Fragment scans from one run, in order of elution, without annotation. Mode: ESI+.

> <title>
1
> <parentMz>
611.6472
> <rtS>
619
m/z|INTENSITY
96.0927|847
121.0655|779
188.0294|813
200.8636|830
219.2238|830
224.1031|677
230.9252|762
277.1874|677
284.2444|694
284.2679|881
336.9246|711
404.9063|677
473.9168|711
577.3578|914
593.0962|813
595.5557|745
609.3580|779
609.4366|999
//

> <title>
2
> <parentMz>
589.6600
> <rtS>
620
m/z|INTENSITY
128.9493|140
147.0462|115
157.0508|115
184.8900|118
186.0873|164
226.9497|142
252.8735|147
338.1610|184
388.8511|162
433.0984|128
441.1652|130
456.8363|147
463.3055|177
526.8358|120
544.9429|125
553.3860|128
587.4288|999
587.5062|241
//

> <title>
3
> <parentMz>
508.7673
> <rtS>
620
m/z|INTENSITY
144.9304|784
158.9618|642
216.1383|749
216.9201|820
225.0484|999
226.9575|802
242.2892|767
252.8934|731
284.3249|767
303.7786|678
306.8942|909
369.2410|660
379.7921|945
423.2782|767
443.2365|660
475.3301|927
476.3285|696
485.8166|981
//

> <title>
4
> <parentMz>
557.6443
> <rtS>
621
m/z|INTENSITY
158.9593|478
220.9301|825
222.1058|565
240.0241|510
261.1524|489
270.2862|456
273.3207|640
352.8141|608
353.9251|554
430.9288|651
471.4769|467
509.5601|478
518.9866|543
524.3608|576
525.0241|478
554.3730|999
555.3367|565
555.3835|521
//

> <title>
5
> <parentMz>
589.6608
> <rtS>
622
m/z|INTENSITY
117.0790|104
156.0797|105
158.9676|117
184.8845|137
200.0971|94
226.9498|296
252.8667|96
284.9424|100
320.8654|98
321.8638|144
377.1988|91
453.1625|172
456.8399|133
472.4016|107
494.5681|117
546.4070|105
548.5157|94
587.4271|999
//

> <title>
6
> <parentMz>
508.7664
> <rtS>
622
m/z|INTENSITY
163.1434|762
226.9511|660
254.1384|677
256.3002|745
257.2598|711
261.8183|694
282.3150|846
285.2877|728
306.8966|914
316.9728|677
374.8985|711
378.3003|931
439.1477|846
441.3111|999
470.1337|694
474.3021|745
487.8168|914
506.2635|728
//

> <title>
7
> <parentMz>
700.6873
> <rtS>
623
m/z|INTENSITY
52.9929|131
158.9603|289
184.9860|134
226.9529|999
283.9797|126
294.9379|155
343.2336|136
362.9326|152
374.3790|170
430.9136|644
444.2365|165
498.9006|327
499.8986|188
566.8933|175
566.9800|126
656.9059|139
697.4598|155
698.9838|203
//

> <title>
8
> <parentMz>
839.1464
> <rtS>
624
m/z|INTENSITY
226.9513|999
227.9543|134
250.8914|103
294.9276|114
362.9291|129
364.9295|107
430.9023|138
566.8898|330
604.2462|103
634.6573|100
634.8757|366
648.3708|105
685.4327|105
702.8655|368
703.4868|96
737.8214|105
830.9553|96
837.5509|143
//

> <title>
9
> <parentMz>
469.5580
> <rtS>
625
m/z|INTENSITY
192.0620|65
226.9466|37
242.2853|37
427.2814|57
466.3145|38
466.5346|999
466.8129|34
467.5370|722
469.5519|34
//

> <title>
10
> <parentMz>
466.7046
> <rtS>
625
m/z|INTENSITY
128.9585|682
195.1241|560
226.9516|609
227.9476|597
242.2813|999
243.2847|451
256.2974|463
270.3167|548
296.7451|560
366.8593|585
369.0082|487
392.8986|500
428.2809|853
429.2851|475
447.4126|792
448.4021|634
460.2465|670
464.2981|463
//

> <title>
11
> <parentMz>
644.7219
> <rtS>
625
m/z|INTENSITY
148.9636|646
184.8886|525
200.9485|444
226.9513|656
255.2281|494
287.1979|454
312.9125|575
320.2625|454
416.3133|545
419.3145|545
447.3278|454
476.3327|958
510.8596|615
610.4708|716
611.4171|736
611.9196|706
612.4144|999
640.9368|565
//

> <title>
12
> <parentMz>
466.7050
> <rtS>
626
m/z|INTENSITY
93.8799|349
155.1934|308
177.1091|463
212.9786|355
242.2821|409
335.7318|362
346.1737|308
350.7537|396
356.7004|322
381.1658|355
381.2047|329
412.3450|315
422.8742|469
426.6702|335
434.7187|382
447.4030|986
448.4069|999
456.7219|315
//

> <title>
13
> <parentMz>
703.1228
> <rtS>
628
m/z|INTENSITY
90.9855|90
158.9636|185
226.9517|459
294.9434|150
362.9269|573
363.9317|155
430.9138|999
431.9116|183
498.8996|477
500.8893|137
555.8481|104
566.8895|280
567.8907|98
634.8888|148
635.0630|93
669.9595|118
700.4277|190
701.4280|243
//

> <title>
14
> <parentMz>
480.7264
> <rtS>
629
m/z|INTENSITY
226.2503|821
242.2833|777
256.2942|932
270.3112|932
325.1023|977
336.7724|910
340.9261|932
371.1635|999
430.8491|777
436.9906|710
440.4299|799
478.5509|977
//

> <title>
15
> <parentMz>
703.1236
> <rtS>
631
m/z|INTENSITY
158.9879|479
226.9879|999
362.9863|727
363.9914|133
364.9944|127
430.9876|908
431.0422|205
431.9912|353
498.9831|385
499.9929|119
566.9864|262
567.5517|215
568.5538|161
634.9827|129
700.1171|173
700.5445|485
701.5090|246
701.5562|179
//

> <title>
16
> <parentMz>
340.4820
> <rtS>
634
m/z|INTENSITY
87.0691|195
90.9721|230
91.9884|161
97.0998|195
108.1340|174
133.9820|182
135.0020|213
135.1141|169
184.1719|200
257.7483|174
267.2716|217
270.9799|165
279.1145|204
300.8928|243
304.3092|174
316.0299|178
321.3171|174
338.3417|999
//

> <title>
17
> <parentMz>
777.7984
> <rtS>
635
m/z|INTENSITY
226.9520|113
252.8713|71
285.1106|79
315.1906|81
333.2102|85
343.2223|70
467.2998|92
498.9257|78
518.8507|87
524.5957|117
539.3212|93
540.3262|82
649.4196|75
651.4084|130
690.4059|81
731.4697|157
759.5032|75
775.5334|999
//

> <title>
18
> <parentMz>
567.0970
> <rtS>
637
m/z|INTENSITY
133.1103|83
158.9902|181
226.9877|999
294.9860|182
315.2320|222
362.9869|738
363.1268|61
430.9868|514
431.9870|85
438.9482|60
441.3956|296
442.3968|98
483.8265|62
498.9792|109
515.9737|62
563.4772|67
564.6979|92
565.5143|111
//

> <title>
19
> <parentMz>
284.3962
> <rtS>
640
m/z|INTENSITY
109.1394|999
133.0269|703
149.0671|684
153.1699|999
175.0297|777
205.0400|647
220.9365|777
254.1608|740
261.9722|647
//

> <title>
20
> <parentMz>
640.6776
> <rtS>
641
m/z|INTENSITY
135.0987|408
159.0140|643
179.0444|330
209.1789|452
227.0289|999
244.0255|382
297.0098|478
300.8879|339
311.3864|330
431.0605|704
434.3891|365
437.2892|356
439.2892|339
447.0442|382
522.6463|426
596.6467|426
603.6577|365
612.1418|348
//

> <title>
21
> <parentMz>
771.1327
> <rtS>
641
m/z|INTENSITY
124.1257|82
127.0810|86
159.0153|276
201.1433|97
227.0267|999
235.2057|79
295.0480|79
306.1965|82
363.0481|123
364.0506|88
373.3662|84
431.0567|321
432.0652|137
477.9244|86
499.0705|451
501.0822|86
567.0807|156
635.0883|125
//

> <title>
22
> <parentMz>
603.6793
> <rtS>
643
m/z|INTENSITY
62.0741|300
135.0454|333
137.1769|287
159.0140|398
227.0259|999
262.9515|287
363.0474|287
363.2955|320
377.3181|274
398.2840|307
431.0473|268
431.0702|392
439.2847|300
463.4625|346
471.1824|268
472.5313|281
600.6127|274
601.6523|934
//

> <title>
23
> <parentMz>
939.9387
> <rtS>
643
m/z|INTENSITY
147.0910|317
227.0268|760
228.0363|286
244.0256|271
295.0390|271
363.0513|406
431.0576|333
439.2984|250
488.9380|276
502.3719|297
522.7719|999
524.7759|297
560.6915|286
674.1071|250
703.0871|307
851.0446|265
937.9217|271
937.9721|291
//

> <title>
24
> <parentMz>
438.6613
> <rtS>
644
m/z|INTENSITY
140.1037|274
190.9676|217
225.2587|243
227.0280|336
244.0189|217
282.2834|217
294.0363|254
323.9714|212
352.2343|279
371.2844|999
372.2936|425
382.0179|300
406.3594|425
406.8450|274
408.3674|238
410.3611|243
436.5357|254
436.7062|274
//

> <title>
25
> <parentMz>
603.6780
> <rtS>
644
m/z|INTENSITY
141.0617|255
155.1170|274
159.0207|299
199.1580|350
227.0225|624
227.2735|324
337.2791|274
391.3374|305
431.0564|312
435.1106|286
526.3740|280
536.9561|305
559.5419|280
565.2527|261
570.5530|427
594.6107|280
601.0873|267
601.6599|999
//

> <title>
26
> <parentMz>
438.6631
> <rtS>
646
m/z|INTENSITY
163.0437|329
165.1469|289
206.1045|368
219.1859|276
227.0294|315
256.8459|315
319.2812|309
340.0126|289
356.9679|263
366.0227|270
371.2849|999
374.2549|270
389.3190|296
404.4522|270
406.3605|302
409.4668|270
436.2200|270
436.4934|263
//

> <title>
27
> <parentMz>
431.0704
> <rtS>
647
m/z|INTENSITY
159.0140|210
178.1667|92
184.9511|67
227.0265|999
228.0277|110
252.9539|71
295.0322|62
295.1505|71
318.9794|64
363.0498|61
396.2100|57
397.2010|57
428.3668|141
429.4628|67
//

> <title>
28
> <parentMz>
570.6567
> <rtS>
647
m/z|INTENSITY
116.8476|513
133.1328|602
159.0187|910
227.0251|794
229.0336|999
275.2297|679
284.9048|525
295.0376|513
337.0360|525
341.3354|538
363.0447|577
371.2927|577
422.4763|602
428.0826|500
442.4788|577
470.4360|551
486.5388|513
503.7072|551
//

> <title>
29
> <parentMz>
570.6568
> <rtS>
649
m/z|INTENSITY
135.0490|287
135.0953|271
178.2093|234
227.0267|999
232.2090|271
235.2059|260
252.9698|245
274.2270|463
290.2263|239
363.0421|611
365.0036|234
437.3188|239
491.3886|250
499.0550|255
507.3108|234
533.5270|239
567.8091|239
568.6758|245
//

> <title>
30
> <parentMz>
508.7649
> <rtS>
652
m/z|INTENSITY
159.0131|422
227.0285|999
263.0102|273
279.2994|268
306.9962|263
315.3927|242
325.6792|345
371.2854|371
407.4324|247
409.3468|263
439.2888|283
439.4025|252
440.3111|376
441.4825|268
504.4836|361
504.5746|257
505.9987|268
506.7277|479
//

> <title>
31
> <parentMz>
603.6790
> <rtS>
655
m/z|INTENSITY
142.1050|259
156.1243|360
159.0150|783
171.1163|250
199.1592|485
227.0246|946
243.2034|274
337.2752|278
363.0489|663
378.3216|384
405.0489|269
431.0571|495
463.4544|293
477.4741|322
488.9469|269
558.8176|278
601.6498|999
601.7276|490
//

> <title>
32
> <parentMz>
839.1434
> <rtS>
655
m/z|INTENSITY
159.0164|258
218.1118|69
227.0263|999
228.0291|135
295.0381|97
297.0337|78
363.0452|146
371.2923|67
396.3166|70
430.9736|69
431.0578|283
499.0618|92
557.0406|77
567.0783|255
569.0846|85
635.0876|127
703.1030|266
836.9489|70
//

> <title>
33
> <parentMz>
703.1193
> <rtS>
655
m/z|INTENSITY
159.0161|504
227.0244|999
334.2646|72
362.2213|77
363.0452|252
369.2894|100
431.0570|413
432.0611|104
433.0627|98
499.0099|72
499.0671|159
501.9172|79
514.8586|75
567.0751|212
570.6222|77
574.7086|79
661.6605|74
663.6842|74
//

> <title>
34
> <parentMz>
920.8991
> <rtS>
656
m/z|INTENSITY
227.0272|999
243.0064|171
302.3048|175
309.3791|272
310.3826|183
320.9620|179
363.0463|175
503.4146|388
526.0047|175
545.7314|175
566.4225|190
579.4478|227
580.4637|194
584.7283|183
832.7166|179
907.1130|183
917.8576|283
918.8768|205
//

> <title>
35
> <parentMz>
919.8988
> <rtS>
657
m/z|INTENSITY
227.0271|820
261.1958|407
309.3779|757
431.0620|592
476.4144|421
532.4162|392
579.4541|450
580.4702|392
607.4604|663
677.5475|514
715.0652|457
720.1034|464
774.5748|385
800.8605|385
886.8537|435
917.0523|585
917.8815|999
918.0372|521
//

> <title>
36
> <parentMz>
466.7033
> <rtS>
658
m/z|INTENSITY
124.0836|386
159.0157|999
184.9533|412
198.0449|473
199.0264|403
206.7881|351
227.0260|596
271.0721|421
271.1770|394
295.0411|359
303.0773|368
328.7859|491
334.9457|430
381.1167|359
431.0649|578
437.4144|368
447.5369|386
463.4467|719
//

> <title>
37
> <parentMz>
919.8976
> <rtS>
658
m/z|INTENSITY
201.0220|361
227.0260|638
306.6914|329
309.3826|999
379.0401|419
431.0627|432
465.3905|316
503.4309|445
504.4176|361
515.4238|354
531.4083|303
537.4290|458
560.4377|322
566.4383|309
592.5075|361
607.4620|445
917.8734|580
918.0589|445
//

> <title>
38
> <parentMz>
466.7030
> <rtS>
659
m/z|INTENSITY
159.0212|447
195.0705|390
227.0262|999
228.0425|455
254.2215|398
284.8980|365
351.7420|341
352.9184|585
358.7829|325
363.0402|390
396.3525|382
415.4572|341
426.3548|333
431.0565|544
431.3996|341
436.4906|325
464.3219|406
464.3936|333
//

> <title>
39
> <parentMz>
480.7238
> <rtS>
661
m/z|INTENSITY
114.1290|610
128.9996|610
172.8120|813
234.1841|660
264.1340|796
273.2156|593
277.0251|711
280.0809|728
413.4220|677
450.4249|626
478.6726|999
//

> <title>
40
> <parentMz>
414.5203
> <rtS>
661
m/z|INTENSITY
146.1632|609
155.1096|593
169.1712|609
219.0827|936
227.0396|750
231.0636|765
262.7450|999
276.3167|843
277.9965|718
301.2398|593
319.2136|765
371.2894|952
//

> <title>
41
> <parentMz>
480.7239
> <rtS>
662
m/z|INTENSITY
137.0555|826
184.9532|999
227.0392|845
248.1208|711
268.1922|942
293.1051|826
381.8074|980
394.8828|922
433.0286|826
437.1342|711
441.4410|768
442.4647|576
443.4735|673
478.3454|788
478.6937|865
//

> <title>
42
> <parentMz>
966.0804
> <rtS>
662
m/z|INTENSITY
159.0175|359
227.0225|999
228.0329|219
309.3765|201
311.3821|197
354.0328|201
356.0090|201
431.0526|333
456.4676|184
503.0538|206
505.3061|201
528.5079|241
551.1227|201
695.3479|215
754.9907|215
845.0735|254
887.0293|223
955.9933|193
//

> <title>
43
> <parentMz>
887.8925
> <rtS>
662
m/z|INTENSITY
159.0173|999
173.2122|406
216.9988|483
227.0272|364
363.0445|550
398.2079|406
402.4368|406
421.3589|398
431.0584|736
480.7193|423
494.7315|423
508.7388|355
522.7667|618
531.4211|525
593.4709|643
605.6431|398
719.4689|389
761.7649|364
//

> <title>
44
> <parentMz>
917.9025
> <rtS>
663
m/z|INTENSITY
227.0303|794
309.3852|999
310.3820|417
363.0392|556
431.0600|761
465.6639|351
504.4097|510
522.7773|582
537.4327|443
579.4586|463
591.4454|450
607.4662|430
608.4636|496
639.4959|397
668.0738|364
720.0936|483
787.0020|404
915.9396|364
//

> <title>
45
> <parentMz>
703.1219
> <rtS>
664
m/z|INTENSITY
159.0160|379
183.1278|99
227.0255|999
228.0276|123
295.0287|180
363.0473|505
365.0437|93
431.0585|987
432.0545|210
440.3435|101
499.0682|216
565.3242|103
567.0774|262
635.0875|109
640.6843|101
669.6889|170
670.1949|248
703.1117|95
//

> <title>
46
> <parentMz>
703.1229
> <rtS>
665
m/z|INTENSITY
159.0144|479
201.0239|110
227.0267|885
229.0334|143
293.2341|107
363.0481|584
431.0600|999
432.0676|170
464.3370|110
499.0642|423
559.9970|110
567.0751|296
628.4765|116
669.6922|215
670.1947|184
670.6830|179
700.2286|179
701.6218|186
//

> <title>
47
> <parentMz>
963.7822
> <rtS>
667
m/z|INTENSITY
159.0218|600
189.2214|202
199.2222|261
227.0258|999
237.1593|266
309.3838|219
353.0129|210
357.1023|214
363.0502|317
495.7328|202
522.7688|197
556.9591|219
661.0315|274
789.0460|210
822.9795|202
826.8035|206
912.1884|249
961.1038|227
//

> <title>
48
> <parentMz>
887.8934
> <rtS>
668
m/z|INTENSITY
159.0183|869
227.0257|509
363.0499|775
431.0564|472
494.7394|434
516.4222|496
520.4041|397
532.4159|397
547.4422|372
567.0734|360
575.4545|981
576.4620|409
592.4662|466
593.4760|409
609.4722|372
811.8214|707
827.8243|999
885.9563|347
//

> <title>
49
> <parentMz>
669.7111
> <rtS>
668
m/z|INTENSITY
123.1538|282
159.0160|420
214.2254|302
227.0245|605
228.0268|323
363.0496|999
431.0590|773
447.6827|246
499.0643|374
508.7520|231
567.0875|261
635.0934|272
636.5909|231
640.6738|374
666.7481|241
666.8010|343
667.0271|287
667.7114|625
//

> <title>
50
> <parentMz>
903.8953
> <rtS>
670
m/z|INTENSITY
227.0259|231
363.0415|90
492.4135|106
515.4167|274
516.4144|176
519.4114|104
520.4239|197
547.4508|142
548.4581|81
575.4575|706
576.4619|242
577.4600|75
593.4716|86
606.4819|135
661.5242|999
662.5268|545
663.5269|109
771.1121|82
//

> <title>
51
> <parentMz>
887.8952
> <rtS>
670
m/z|INTENSITY
159.0127|640
227.0246|797
363.0484|409
431.0556|428
459.3677|345
494.7386|561
496.7412|310
515.4095|281
560.4279|354
575.4575|453
576.4640|492
593.4720|468
608.4664|300
609.4739|360
827.8193|999
828.8307|797
829.8157|320
857.8436|389
//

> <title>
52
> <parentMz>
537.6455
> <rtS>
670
m/z|INTENSITY
147.1269|404
185.0723|510
227.0212|414
231.0753|414
236.0788|510
266.0453|999
312.9010|414
357.2643|489
405.0560|468
420.0893|563
453.9354|701
494.6825|425
520.6780|425
520.7601|563
531.5181|436
535.0162|436
535.6401|489
535.7786|468
//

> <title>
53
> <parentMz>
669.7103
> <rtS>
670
m/z|INTENSITY
108.0028|227
158.8496|270
159.0141|728
227.0261|999
272.3080|227
295.0264|256
363.0461|507
431.0554|478
446.4793|256
499.0703|275
537.6306|463
538.6320|482
567.0896|333
640.6487|261
658.6931|232
666.7975|478
667.6998|246
668.0170|246
//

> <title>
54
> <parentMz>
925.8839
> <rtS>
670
m/z|INTENSITY
222.2397|60
227.0248|180
295.0440|97
363.0487|70
456.9879|62
494.4445|59
494.7225|92
539.4178|88
549.9832|60
597.4387|93
614.4714|64
683.5107|185
684.5199|127
922.0109|542
923.0145|999
923.1158|103
924.0178|362
924.1730|69
//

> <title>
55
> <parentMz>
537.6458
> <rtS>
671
m/z|INTENSITY
165.2132|571
184.9479|742
195.1562|642
224.2470|771
224.9599|599
247.2126|685
284.2460|771
308.9042|685
312.2818|585
318.8984|799
343.3376|756
381.0573|628
404.3915|813
453.3223|642
494.6936|999
520.9448|714
535.6558|585
535.7710|870
//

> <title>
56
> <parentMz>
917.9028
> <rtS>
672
m/z|INTENSITY
227.0270|999
299.3220|307
309.3805|298
363.0513|249
431.0491|258
494.7248|239
504.4225|316
508.7928|244
522.7743|646
552.4632|325
565.4398|285
579.4501|339
635.0758|298
639.5004|312
787.7840|253
813.7855|239
873.8253|321
914.8740|285
//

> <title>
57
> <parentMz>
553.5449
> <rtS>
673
m/z|INTENSITY
133.1254|60
190.1918|72
214.0856|63
227.0252|69
228.0293|52
441.3607|109
464.6682|55
489.0423|58
497.4450|999
498.4463|412
499.4563|265
515.4434|76
515.6748|54
538.5241|61
550.8116|58
550.8746|64
551.2277|65
551.8060|160
//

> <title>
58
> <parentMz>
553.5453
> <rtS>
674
m/z|INTENSITY
192.1261|71
227.0247|153
254.2268|85
286.2388|73
421.0275|73
431.0423|75
431.2118|80
441.3642|134
442.3653|99
468.1574|78
497.4440|999
498.4525|92
499.4533|78
550.5380|76
550.7698|102
550.8082|286
551.5486|161
551.8124|172
//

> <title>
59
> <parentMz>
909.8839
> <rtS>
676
m/z|INTENSITY
159.0144|201
227.0263|999
363.0469|294
431.0585|169
548.4623|141
567.0810|160
576.4591|211
631.4602|141
635.0979|171
661.5240|136
662.5229|199
663.5316|282
704.1127|183
771.1100|136
843.8641|136
905.8737|666
906.8747|528
907.8862|134
//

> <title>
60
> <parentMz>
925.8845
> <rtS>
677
m/z|INTENSITY
227.0253|380
431.0602|146
466.6904|127
509.3670|142
527.3712|174
540.4177|131
555.4149|146
597.4432|174
598.4594|155
613.4509|133
683.5098|922
684.5190|432
907.8397|174
908.8449|223
922.0068|535
922.3120|288
923.0123|999
924.0193|421
//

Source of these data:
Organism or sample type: Cyanobacteria
Mass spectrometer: maXis
Preparation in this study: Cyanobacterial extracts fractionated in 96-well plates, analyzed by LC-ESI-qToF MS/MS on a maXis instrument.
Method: LC-ESI-qToF MS/MS, maXis
Title: Cyanobacteria
